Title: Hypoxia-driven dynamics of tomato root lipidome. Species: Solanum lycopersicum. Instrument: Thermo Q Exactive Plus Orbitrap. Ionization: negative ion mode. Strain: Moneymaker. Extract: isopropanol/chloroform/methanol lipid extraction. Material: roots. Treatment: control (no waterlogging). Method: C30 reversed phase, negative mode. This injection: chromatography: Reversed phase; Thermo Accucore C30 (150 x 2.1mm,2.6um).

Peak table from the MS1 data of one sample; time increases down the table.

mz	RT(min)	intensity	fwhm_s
144.9164	7.34	8.4e4	41
163.8964	7.34	7.6e4	36
144.9790	7.34	6.9e4	21
158.8921	7.34	6.7e4	13
116.9314	7.44	5.7e4	24
116.8859	7.44	5.4e4	56
414.1718	7.46	1.9e5	16
112.9451	7.46	1.4e5	19
115.8790	7.46	1.0e5	29
158.9691	7.46	8.3e4	31
158.9807	7.46	7.9e4	26
525.3798	7.49	5.6e4	20
112.9884	7.51	1.3e5	111
112.9806	7.51	1.2e5	37
703.5054	7.54	8.3e4	9
130.9278	7.56	2.6e5	30
465.3045	7.59	2.0e5	9
309.2074	7.59	1.8e5	19
193.0376	7.59	6.5e4	11
260.9163	7.59	5.4e4	77
369.1740	7.61	1.3e5	16
158.9814	7.61	9.1e4	31
159.9819	7.61	6.2e4	178
768.4828	7.61	5.6e4	9
115.9156	7.64	1.3e5	18
158.9094	7.64	9.3e4	26
403.3067	7.64	8.2e4	16
456.2188	7.64	6.1e4	15
112.9803	7.66	1.7e5	37
115.9152	7.69	1.3e5	23
112.9805	7.71	1.4e5	48
115.9606	7.71	9.2e4	27
117.0180	7.74	5.0e5	6
128.9273	7.74	1.1e5	137
112.9977	7.74	7.5e4	21
215.1285	7.74	5.7e4	11
693.3889	7.76	8.3e4	9
341.2697	7.76	6.0e4	8
144.9798	7.82	6.7e4	36
117.9178	7.84	4.9e5	43
605.4063	7.84	1.7e5	8
513.3795	7.84	9.7e4	23
561.3797	7.86	2.7e5	11
641.4276	7.86	1.3e5	11
642.3475	7.86	9.2e4	6
115.9158	7.86	8.7e4	9
596.3574	7.86	6.3e4	9
440.1872	7.86	5.7e4	6
418.8765	7.89	6.0e4	27
112.9450	7.92	1.1e5	41
210.9160	7.94	1.0e5	86
112.9976	7.94	5.7e4	9
332.8266	7.99	1.1e5	33
213.9102	8.01	1.7e5	136
113.0231	8.04	1.8e5	10
115.9594	8.04	1.0e5	23
458.4221	8.07	6.4e4	9
203.8832	8.09	6.1e4	75
117.9178	8.12	4.8e5	18
610.4093	8.12	9.8e4	16
158.8922	8.12	7.9e4	57
115.8786	8.17	1.1e5	11
144.8656	8.17	7.2e4	71
115.9151	8.19	1.2e5	18
144.9166	8.19	8.1e4	79
627.4481	8.19	6.8e4	8
605.4063	8.22	2.9e5	17
130.9278	8.24	3.4e5	56
655.4432	8.24	3.1e5	17
115.9600	8.24	1.3e5	13
158.9813	8.24	9.4e4	36
832.5356	8.24	9.4e4	12
144.9283	8.24	8.9e4	128
134.8934	8.27	5.3e5	15
144.9786	8.27	7.0e4	12
746.4981	8.27	6.0e4	12
100.9447	8.29	6.4e4	63
176.9124	8.29	6.1e4	29
113.0231	8.32	2.0e5	12
206.8828	8.32	9.4e4	74
116.9315	8.32	6.9e4	64
580.3623	8.34	4.6e5	12
707.4047	8.34	1.4e5	8
118.9351	8.34	1.2e5	268
115.9155	8.34	1.1e5	30
527.3954	8.34	5.6e4	18
112.9804	8.37	1.1e5	23
144.9173	8.37	7.5e4	64
449.3641	8.37	5.2e4	17
148.9379	8.39	8.3e4	45
522.3566	8.42	4.6e5	17
112.9452	8.42	1.2e5	22
115.8794	8.42	1.0e5	14
144.8660	8.42	6.8e4	9
116.8861	8.42	5.7e4	50
329.9018	8.45	5.3e4	46
734.4770	8.47	8.2e4	8
840.5401	8.50	9.6e4	33
923.5057	8.50	7.8e4	11
744.4828	8.52	1.2e5	9
842.5541	8.55	7.7e4	20
134.8935	8.58	5.3e5	20
116.9237	8.58	7.6e4	61
144.9164	8.58	7.5e4	25
115.9405	8.58	6.3e4	146
196.8539	8.58	5.2e4	42
641.4638	8.60	1.6e5	9
115.9154	8.60	1.2e5	27
327.2906	8.60	1.1e5	16
322.7978	8.60	6.7e4	20
331.8289	8.60	6.5e4	50
754.5025	8.60	5.3e4	25
513.3797	8.63	1.2e5	18
148.9380	8.76	8.1e4	161
112.9976	8.76	7.0e4	11
399.3483	8.79	1.1e5	14
752.4877	8.79	9.3e4	17
112.9458	8.81	1.3e5	11
256.9064	8.84	1.5e5	225
158.9810	8.84	7.5e4	24
160.9901	8.84	6.5e4	235
160.9174	8.87	1.7e5	125
136.8905	8.89	2.2e5	131
336.8558	8.89	1.2e5	98
115.9154	8.89	1.2e5	39
542.1647	8.89	1.1e5	11
116.9238	8.89	6.5e4	18
113.0244	8.89	6.1e4	13
226.9782	8.92	3.2e5	71
248.9604	8.92	1.9e5	11
112.9803	8.92	1.6e5	44
189.8883	8.92	8.3e4	14
407.1690	8.92	7.9e4	14
280.8984	8.92	7.5e4	14
158.8923	8.92	7.1e4	13
144.9168	8.92	6.9e4	32
294.9506	8.92	6.0e4	16
332.8555	8.92	5.2e4	25
383.1898	8.95	4.9e5	11
527.3956	8.95	3.3e5	15
113.0231	8.95	2.3e5	19
160.9783	8.95	1.9e5	48
102.9306	8.95	1.2e5	100
158.9676	8.95	1.2e5	62
334.8549	8.95	9.2e4	50
159.0391	8.95	8.7e4	20
333.8560	8.95	7.6e4	77
330.8572	8.95	7.0e4	93
101.9324	8.97	5.0e5	76
593.4065	8.97	2.9e5	6
643.1788	8.97	2.1e5	17
224.8799	8.97	2.0e5	14
218.8775	8.97	1.7e5	19
283.2645	8.97	1.5e5	10
188.8870	8.97	1.4e5	16
184.8891	8.97	1.1e5	19
329.2700	8.97	8.7e4	11
953.5487	8.97	8.6e4	16
597.1891	9.00	8.3e4	18
394.2753	9.03	1.7e5	11
113.9249	9.09	4.9e5	5
146.9223	9.13	3.0e5	146
683.4744	9.13	1.1e5	19
619.4220	9.15	4.3e5	16
624.4251	9.15	3.1e5	18
112.9458	9.17	1.2e5	12
399.3482	9.19	8.6e4	13
193.0864	9.19	8.1e4	80
837.4833	9.24	3.4e5	8
112.9446	9.24	1.3e5	7
333.8562	9.24	9.0e4	35
201.8585	9.27	1.2e5	32
160.9345	9.27	1.2e5	32
115.9153	9.27	9.1e4	25
335.8562	9.27	7.5e4	30
330.8571	9.27	7.2e4	33
112.9977	9.27	6.9e4	42
199.8505	9.30	3.6e5	30
303.8986	9.30	3.4e5	30
259.9008	9.30	2.4e5	33
336.8558	9.30	1.6e5	30
256.9064	9.30	1.3e5	29
334.8550	9.30	1.0e5	33
112.9805	9.32	1.6e5	53
200.8512	9.32	9.6e4	30
127.0388	9.32	8.2e4	44
260.8993	9.32	8.1e4	32
158.9678	9.32	7.6e4	48
144.9164	9.32	6.5e4	23
332.8555	9.32	5.8e4	14
163.8964	9.32	5.3e4	32
193.9309	9.32	5.2e4	27
594.3781	9.35	2.4e5	13
198.8638	9.35	5.9e4	40
112.9806	9.38	1.5e5	39
113.0240	9.38	1.0e5	17
633.4379	9.38	9.0e4	14
842.5558	9.40	7.4e4	24
588.4307	9.43	8.9e4	16
732.4621	9.46	5.4e4	11
